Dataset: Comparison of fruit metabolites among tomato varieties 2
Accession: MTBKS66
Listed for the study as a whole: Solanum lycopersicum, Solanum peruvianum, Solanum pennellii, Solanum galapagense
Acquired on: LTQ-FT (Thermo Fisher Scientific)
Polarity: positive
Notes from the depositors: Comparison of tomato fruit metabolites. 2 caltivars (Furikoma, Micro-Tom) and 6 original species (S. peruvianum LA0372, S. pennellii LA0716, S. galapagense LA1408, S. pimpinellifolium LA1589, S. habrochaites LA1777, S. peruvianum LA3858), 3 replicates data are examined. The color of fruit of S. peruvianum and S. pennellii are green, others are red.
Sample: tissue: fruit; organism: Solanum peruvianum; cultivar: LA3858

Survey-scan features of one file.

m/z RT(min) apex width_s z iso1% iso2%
238.092 10.13 2.2e4 9 - - -
204.087 10.13 1.5e4 42 - - -
437.972 10.13 1.2e4 20 - - -
1161.681 10.13 1.0e4 7 - - -
604.956 10.13 7.5e3 25 - - -
769.114 10.16 6.4e4 11 1 29 -
230.990 10.16 5.8e4 9 - - -
577.088 10.16 4.0e4 11 - - -
234.058 10.16 1.8e4 13 - - -
786.142 10.16 1.6e4 15 - - -
423.017 10.19 4.7e4 18 - - -
692.074 10.19 1.8e4 13 - - -
801.307 10.19 1.6e4 20 1 48 -
407.043 10.19 1.4e4 9 - - -
308.021 10.19 9.7e3 13 - - -
823.034 10.19 8.2e3 13 - - -
256.043 10.19 6.9e3 15 - - -
286.103 10.23 2.0e4 30 - - -
631.007 10.23 1.5e4 20 - - -
198.185 10.23 1.5e4 71 - - -
619.056 10.23 1.3e4 18 - - -
230.990 10.26 5.3e4 9 - - -
409.019 10.26 4.6e4 13 - - -
249.206 10.26 4.1e4 29 - - -
906.928 10.26 2.9e4 15 - - -
601.046 10.26 2.1e4 17 - - -
239.112 10.26 1.5e4 7 - - -
256.129 10.26 1.3e4 9 - - -
1098.451 10.26 9.8e3 5 - - -
287.221 10.26 8.5e3 8 - - -
1002.941 10.26 8.0e3 9 - - -
378.043 10.26 7.1e3 27 - - -
239.212 10.26 5.8e3 18 - - -
195.088 10.29 1.9e4 24 - - -
324.207 10.32 1.2e4 46 - - -
339.155 10.32 6.9e3 16 - - -
346.113 10.35 6.8e4 9 - - -
143.118 10.35 7.2e3 12 - - -
222.097 10.35 5.2e3 34 - - -
154.086 10.38 4.9e4 12 - - -
195.113 10.38 4.6e4 12 - - -
324.129 10.38 4.0e4 7 - - -
477.207 10.40 6.5e4 12 1 25 -
341.155 10.40 2.1e4 14 - - -
268.104 10.43 3.4e4 17 - - -
369.186 10.43 1.1e4 7 - - -
540.946 10.46 2.5e4 37 - - -
360.150 10.49 6.4e3 23 - - -
294.259 10.49 2.6e3 10 - - -
154.086 10.52 7.7e3 14 - - -
215.848 10.52 6.5e3 21 - - -
266.232 10.55 1.9e4 9 - - -
380.032 10.58 8.6e4 49 - - -
207.159 10.58 1.0e4 64 - - -
236.184 10.61 3.0e4 19 - - -
1118.720 10.61 1.5e4 57 - - -
325.113 10.61 9.0e3 25 - - -
269.812 10.61 7.0e3 15 - - -
810.948 10.61 4.9e3 18 - - -
1102.664 10.61 4.6e3 28 - - -
295.267 10.61 3.5e3 7 - - -
540.611 10.63 2.7e4 79 - - -
332.134 10.63 1.8e4 13 - - -
286.103 10.63 1.5e4 11 - - -
143.118 10.63 9.6e3 19 - - -
324.207 10.63 9.1e3 8 - - -
269.107 10.63 6.7e3 20 - - -
271.085 10.63 6.6e3 10 - - -
206.066 10.66 2.3e4 7 - - -
376.041 10.66 1.6e4 10 - - -
198.185 10.69 1.4e4 16 - - -
162.076 10.69 1.3e4 15 - - -
204.086 10.69 1.0e4 10 - - -
236.184 10.71 3.1e4 6 - - -
279.159 10.71 5.9e3 53 - - -
206.066 10.74 2.7e4 8 - - -
810.432 10.74 1.0e4 68 - - -
268.104 10.77 4.6e4 26 - - -
266.232 10.77 2.1e4 24 - - -
195.088 10.77 1.9e4 23 - - -
541.281 10.77 1.2e4 20 - - -
206.102 10.77 1.0e4 11 - - -
143.118 10.79 7.4e3 15 - - -
252.217 10.82 1.4e4 94 - - -
1119.723 10.82 9.3e3 103 - - -
539.611 10.85 9.7e3 23 - - -
359.750 10.85 6.7e3 12 - - -
222.097 10.85 3.4e3 12 - - -
391.284 10.88 9.7e3 60 - - -
171.076 10.88 9.2e3 16 - - -
223.383 10.88 4.6e3 13 - - -
268.104 10.90 4.2e4 31 - - -
1146.750 10.90 6.7e3 42 - - -
324.207 10.93 1.2e4 15 - - -
1140.652 10.93 3.9e3 11 - - -
810.445 10.93 3.3e3 26 - - -
198.185 10.96 1.5e4 8 - - -
810.375 10.96 1.3e4 109 2 77 -
539.619 10.96 9.3e3 10 - - -
224.186 10.96 8.8e3 21 - - -
236.114 10.96 2.8e3 10 - - -
286.103 10.99 1.1e4 19 - - -
287.221 10.99 6.7e3 18 - - -
378.045 10.99 4.6e3 19 - - -
612.207 11.01 8.6e3 80 - - -
812.418 11.04 7.4e3 71 - - -
541.279 11.07 9.3e3 13 - - -
195.088 11.09 1.5e4 14 - - -
818.912 11.09 1.4e4 81 - - -
204.087 11.09 1.2e4 36 - - -
172.170 11.09 4.4e3 23 - - -
294.259 11.09 3.2e3 14 - - -
294.264 11.12 2.6e4 88 - - -
540.946 11.12 2.4e4 29 - - -
1139.650 11.12 7.2e3 47 - - -
625.275 11.12 6.7e3 53 - - -
249.206 11.17 3.7e4 39 - - -
308.081 11.17 3.6e4 13 - - -
818.410 11.17 1.7e4 76 - - -
613.158 11.20 6.9e4 13 1 21 -
403.096 11.20 1.8e4 11 - - -
198.185 11.20 1.5e4 13 - - -
551.351 11.20 9.8e3 56 2 83 -
307.581 11.20 8.9e3 18 - - -
377.034 11.20 3.9e3 28 - - -
394.607 11.22 2.5e4 11 - - -
266.232 11.22 2.0e4 56 - - -
429.118 11.22 1.4e4 15 - - -
308.091 11.22 7.6e3 18 - - -
379.038 11.25 4.7e4 169 1 11 -
810.932 11.25 1.2e4 16 - - -
1495.790 11.25 9.8e3 20 - - -
376.041 11.28 1.9e4 76 - - -
176.055 11.31 2.9e4 7 - - -
138.091 11.31 1.6e4 12 - - -
324.207 11.31 1.3e4 31 - - -
344.091 11.31 5.9e3 16 - - -
179.118 11.33 4.8e4 8 - - -
1101.660 11.36 7.8e3 26 - - -
176.055 11.39 4.0e4 7 - - -
313.139 11.39 1.9e4 15 - - -
250.209 11.39 6.6e3 63 - - -
245.077 11.42 1.9e4 17 - - -
378.025 11.42 8.3e3 18 - - -
469.353 11.45 1.9e4 81 - - -
376.030 11.45 9.9e3 12 - - -
138.091 11.47 2.5e4 13 - - -
609.289 11.47 2.2e4 60 - - -
198.185 11.47 1.3e4 22 - - -
179.118 11.50 6.8e4 8 - - -
223.108 11.50 7.8e3 17 - - -
380.036 11.50 5.2e3 17 - - -
204.087 11.53 9.6e3 20 - - -
173.128 11.53 9.0e3 10 - - -
224.185 11.53 5.3e3 7 - - -
229.155 11.56 1.0e4 24 - - -
753.063 11.56 5.9e3 10 - - -
404.191 11.58 1.0e4 7 - - -
207.159 11.58 1.0e4 33 - - -
179.118 11.61 6.9e4 12 1 15 -
236.184 11.61 2.5e4 8 - - -
541.280 11.61 8.4e3 18 - - -
245.076 11.64 5.3e4 17 - - -
284.099 11.64 4.1e4 8 - - -
249.206 11.64 3.1e4 30 - - -
195.087 11.67 1.9e4 19 - - -
188.055 11.67 1.7e4 7 - - -
295.267 11.67 5.7e3 10 - - -
386.290 11.73 1.1e4 27 - - -
420.124 11.76 6.7e4 9 - - -
179.118 11.76 5.9e4 19 - - -
511.176 11.76 4.8e4 7 - - -
286.100 11.76 2.1e4 11 - - -
221.092 11.76 1.2e4 9 - - -
176.055 11.79 6.3e4 8 - - -
897.935 11.79 6.5e3 8 - - -
188.055 11.82 8.9e4 16 - - -
195.088 11.82 1.6e4 31 - - -
811.381 11.82 5.4e3 14 - - -
173.128 11.84 7.0e4 6 - - -
319.150 11.84 4.0e4 8 - - -
307.150 11.84 1.7e4 7 - - -
391.283 11.84 8.7e3 17 - - -
348.070 11.90 5.0e4 5 - - -
322.106 11.90 2.5e4 6 - - -
610.210 11.90 1.5e4 16 - - -
810.431 11.90 6.8e3 11 - - -
142.097 11.92 1.2e4 46 - - -
224.186 11.92 9.2e3 14 - - -
241.154 11.98 1.7e4 26 - - -
143.118 12.00 1.1e4 33 - - -
369.129 12.03 6.2e4 8 - - -
182.081 12.03 4.4e4 8 - - -
325.139 12.03 4.1e4 8 - - -
249.206 12.03 3.2e4 11 - - -
540.611 12.03 2.2e4 19 - - -
324.207 12.03 1.5e4 8 - - -
382.029 12.03 1.1e4 11 - - -
380.032 12.06 8.9e4 84 - - -
319.150 12.06 5.6e4 6 - - -
205.082 12.06 3.5e4 23 - - -
392.129 12.06 2.8e4 6 - - -
226.011 12.06 1.1e4 6 - - -
903.936 12.08 2.4e4 8 2 87 -
796.327 12.08 1.8e4 9 - - -
610.273 12.10 2.1e4 13 - - -
455.157 12.10 1.2e4 6 - - -
189.059 12.10 1.1e4 8 - - -
268.109 12.19 1.6e4 10 - - -
421.182 12.25 5.9e4 7 - - -
179.119 12.25 5.8e4 5 - - -
386.289 12.28 4.4e4 11 - - -
390.211 12.33 3.5e4 7 - - -
285.102 12.36 6.9e4 10 - - -
253.128 12.41 3.3e4 12 - - -
810.373 12.41 1.5e4 12 - - -
285.096 12.44 5.3e4 7 - - -
284.103 12.44 4.8e4 7 - - -
252.217 12.44 1.1e4 32 - - -
626.194 12.47 2.6e4 10 - - -
294.264 12.47 2.5e4 27 - - -
892.371 12.47 2.5e4 8 - - -
644.204 12.47 1.9e4 7 - - -
296.116 12.47 1.2e4 8 - - -
609.270 12.50 4.9e4 8 1 44 -
185.666 12.52 1.9e4 8 - - -
270.155 12.58 6.8e4 6 - - -
249.206 12.58 3.6e4 13 1 19 -
204.087 12.58 1.1e4 10 - - -
266.232 12.60 2.3e4 29 - - -
612.207 12.60 8.8e3 51 - - -
287.221 12.60 5.5e3 12 - - -
236.184 12.63 3.0e4 21 - - -
376.041 12.63 1.6e4 14 - - -
142.097 12.63 1.5e4 13 - - -
540.611 12.66 3.1e4 27 - - -
469.353 12.66 2.0e4 54 1 40 -
195.088 12.66 1.6e4 27 - - -
198.185 12.66 1.3e4 23 - - -
267.107 12.69 2.2e4 7 - - -
378.139 12.69 1.4e4 9 - - -
284.134 12.69 1.2e4 10 - - -
249.206 12.72 3.5e4 29 - - -
346.113 12.72 1.9e4 7 - - -
235.178 12.72 1.9e4 14 - - -
810.376 12.75 9.5e3 19 - - -
325.112 12.75 8.0e3 12 - - -
221.092 12.78 1.5e4 7 - - -
1101.658 12.78 5.2e3 22 - - -
185.165 12.81 4.8e4 5 - - -
195.088 12.84 1.7e4 24 - - -
236.114 12.84 6.7e3 31 - - -
812.274 12.86 3.5e4 8 - - -
221.092 12.86 3.3e4 7 - - -
268.104 12.86 1.7e4 14 - - -
1146.746 12.86 8.1e3 9 - - -
538.127 12.89 6.4e4 7 - - -
368.170 12.89 1.3e4 7 - - -
819.414 12.89 7.1e3 15 - - -
378.042 12.89 6.2e3 29 - - -
811.383 12.89 5.3e3 17 - - -
205.028 12.92 1.8e4 8 - - -
294.118 12.95 7.8e4 9 - - -
322.149 12.95 3.1e4 19 - - -
885.364 12.95 2.6e4 7 - - -
315.048 12.95 2.2e4 9 - - -
381.035 12.95 1.8e4 33 - - -
382.029 12.95 1.1e4 12 - - -
414.175 12.95 1.0e4 12 - - -
198.185 12.98 1.6e4 22 - - -
239.212 13.01 6.2e3 14 - - -
379.042 13.01 4.9e3 10 - - -
372.097 13.04 4.9e4 7 - - -
298.149 13.04 2.7e4 10 - - -
469.353 13.04 2.3e4 75 - - -
207.159 13.04 1.1e4 60 - - -
382.029 13.04 1.0e4 8 - - -
610.294 13.04 9.5e3 33 - - -
609.298 13.04 9.3e3 49 - - -
179.118 13.07 1.5e4 7 - - -
368.155 13.07 1.0e4 14 - - -
204.087 13.07 6.3e3 26 - - -
285.083 13.09 6.7e4 8 - - -
302.069 13.09 7.6e3 7 - - -
540.612 13.12 2.7e4 20 - - -
266.232 13.15 2.5e4 25 - - -
198.185 13.15 1.3e4 19 - - -
143.118 13.18 1.0e4 88 - - -
294.264 13.20 2.5e4 34 - - -
281.123 13.23 1.6e4 9 - - -
298.149 13.23 8.2e3 9 - - -
268.061 13.23 4.9e3 19 - - -
812.274 13.26 4.8e4 10 1 37 -
298.114 13.26 3.8e4 7 - - -
369.139 13.29 3.4e4 12 - - -
597.202 13.29 2.4e4 7 - - -
614.229 13.29 2.0e4 9 - - -
195.088 13.29 1.6e4 14 - - -
457.155 13.29 1.5e4 12 - - -
325.113 13.29 1.1e4 24 - - -
294.264 13.32 2.4e4 7 - - -
348.129 13.32 1.2e4 9 - - -
609.290 13.35 2.3e4 81 - - -
300.108 13.35 9.0e3 11 - - -
810.933 13.35 7.3e3 30 - - -
376.042 13.38 1.7e4 12 - - -
269.811 13.38 8.8e3 12 - - -
539.625 13.41 8.7e3 12 - - -
236.114 13.41 6.7e3 42 - - -
266.232 13.44 2.5e4 19 - - -
325.186 13.44 1.2e4 12 - - -
346.139 13.44 1.1e4 9 - - -
398.181 13.47 2.6e4 12 - - -
810.377 13.47 1.2e4 79 - - -
207.159 13.47 1.1e4 11 - - -
177.102 13.50 1.1e4 11 - - -
551.852 13.50 6.7e3 14 - - -
610.199 13.50 3.7e3 11 - - -
294.264 13.53 2.7e4 44 - - -
177.102 13.56 2.8e4 5 - - -
380.036 13.56 6.0e3 29 - - -
607.264 13.56 4.7e3 19 - - -
810.432 13.59 9.7e3 44 - - -
298.114 13.62 9.1e4 11 - - -
631.197 13.62 8.3e4 9 1 23 -
755.063 13.62 6.8e3 12 - - -
541.281 13.65 1.4e4 28 - - -
160.128 13.65 1.3e4 9 - - -
198.185 13.65 1.3e4 28 - - -
309.998 13.65 1.2e4 95 - - -
252.217 13.65 1.2e4 58 - - -
324.207 13.65 1.2e4 47 - - -
195.088 13.67 1.5e4 44 - - -
278.222 13.70 5.8e4 7 - - -
360.132 13.70 1.6e4 10 - - -
382.029 13.70 1.2e4 40 - - -
1101.658 13.70 8.0e3 38 - - -
305.086 13.73 2.4e4 12 - - -
322.113 13.73 1.9e4 12 - - -
160.128 13.76 8.7e4 7 2 20 -
239.212 13.76 8.9e3 38 - - -
812.417 13.79 8.9e3 42 - - -
369.139 13.81 2.1e4 12 - - -
380.041 13.81 6.0e3 19 - - -
367.150 13.84 1.6e4 7 - - -
249.206 13.87 3.4e4 12 - - -
142.097 13.87 2.8e4 75 - - -
610.273 13.90 1.8e4 11 - - -
376.045 13.90 5.7e3 18 - - -
266.232 13.93 2.6e4 26 - - -
612.207 13.93 9.7e3 18 - - -
345.117 13.96 3.9e4 9 - - -
199.029 13.96 6.6e3 33 - - -
377.035 13.96 5.6e3 9 - - -
610.294 13.96 5.6e3 14 - - -
362.144 13.99 5.1e4 9 - - -
142.098 14.02 2.7e4 29 - - -
198.185 14.02 1.2e4 25 - - -
308.000 14.02 1.1e4 49 - - -
380.032 14.05 9.6e4 110 1 17 12
540.946 14.05 2.8e4 102 - - -
266.232 14.05 2.3e4 10 - - -
224.186 14.05 9.0e3 28 - - -
1118.720 14.08 1.7e4 102 - - -
376.041 14.08 1.6e4 41 - - -
421.134 14.08 1.5e4 7 - - -
610.210 14.11 9.4e3 24 - - -
422.158 14.14 1.3e4 25 - - -
382.170 14.16 8.2e4 9 - - -
167.089 14.19 6.6e4 7 - - -
611.286 14.22 2.5e4 406 - - -
818.410 14.22 1.7e4 94 - - -
414.284 14.25 5.5e4 12 - - -
446.201 14.25 3.4e4 8 - - -
458.201 14.28 3.0e4 8 - - -
596.199 14.28 2.9e4 8 - - -
208.110 14.28 1.6e4 13 - - -
670.232 14.30 4.0e4 8 - - -
534.217 14.30 2.0e4 7 - - -
540.944 14.33 2.1e4 8 - - -
810.433 14.36 7.4e3 26 - - -
351.128 14.39 4.9e4 8 - - -
266.232 14.39 2.4e4 13 - - -
312.130 14.42 5.5e4 7 - - -
266.663 14.42 2.7e4 5 - - -
660.169 14.42 2.5e4 8 - - -
316.085 14.44 2.5e4 8 - - -
143.118 14.47 1.3e4 11 - - -
378.043 14.47 7.0e3 87 - - -
195.087 14.49 1.3e4 16 - - -
252.217 14.52 1.1e4 18 - - -
787.229 14.52 1.1e4 15 - - -
531.317 14.58 8.3e4 6 1 20 -
294.264 14.58 2.5e4 23 - - -
198.185 14.58 1.3e4 21 - - -
309.144 14.60 7.0e4 8 - - -
469.229 14.60 1.8e4 6 - - -
1102.661 14.60 5.5e3 18 - - -
249.206 14.63 3.4e4 34 - - -
609.298 14.63 7.7e3 19 - - -
